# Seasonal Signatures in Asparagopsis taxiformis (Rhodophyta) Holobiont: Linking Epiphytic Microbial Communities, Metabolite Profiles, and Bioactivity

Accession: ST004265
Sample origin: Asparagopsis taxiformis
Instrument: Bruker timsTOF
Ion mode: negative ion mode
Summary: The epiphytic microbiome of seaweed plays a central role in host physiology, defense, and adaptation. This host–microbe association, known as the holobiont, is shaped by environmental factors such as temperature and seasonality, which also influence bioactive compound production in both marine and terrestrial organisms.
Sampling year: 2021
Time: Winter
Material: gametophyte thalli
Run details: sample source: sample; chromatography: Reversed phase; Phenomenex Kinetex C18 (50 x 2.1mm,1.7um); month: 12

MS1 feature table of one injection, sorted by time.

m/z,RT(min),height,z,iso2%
246.9301,1.48,1.9e3,-,-
202.0272,1.53,1.2e3,-,-
140.9657,1.58,1.2e3,-,-
255.2334,1.63,1.1e3,-,-
100.9731,1.66,1.7e3,-,-
369.8348,1.82,1.3e3,-,-
369.8354,1.92,1.3e3,-,-
246.9304,2.21,1.4e3,-,-
312.9140,2.37,1.2e3,-,-
253.0934,2.37,1.2e3,-,-
198.9185,2.47,1.7e3,-,-
156.9430,2.47,1.2e3,-,-
369.8357,2.49,1.4e3,-,-
220.9002,2.50,1.2e3,-,-
256.9035,2.56,1.2e3,-,-
255.2333,2.57,1.3e3,-,-
156.9434,2.61,1.4e3,-,-
224.9163,2.81,1.1e3,-,-
369.8365,2.86,1.4e3,-,-
156.9435,2.88,1.4e3,-,-
162.9600,2.93,1.1e3,-,-
198.9184,2.97,1.6e3,-,-
220.8997,3.09,1.2e3,-,-
140.9784,3.14,1.4e3,-,-
156.9434,3.22,1.5e3,-,-
246.9299,3.24,1.5e3,-,-
260.8928,3.26,1.7e3,-,-
346.8474,3.58,1.4e3,-,-
288.8876,3.81,2.3e3,-,-
370.8726,3.93,1.2e3,-,-
306.8980,3.96,1.3e3,-,-
224.9163,3.98,1.8e3,-,-
264.9086,3.98,1.8e3,-,-
500.8152,3.98,1.5e3,-,-
416.8434,4.00,1.4e3,-,-
434.8452,4.10,1.9e3,-,-
310.9352,4.20,1.2e3,-,-
352.8634,4.20,1.1e3,-,-
255.1141,4.22,1.3e3,-,-
506.8325,4.24,1.5e3,-,-
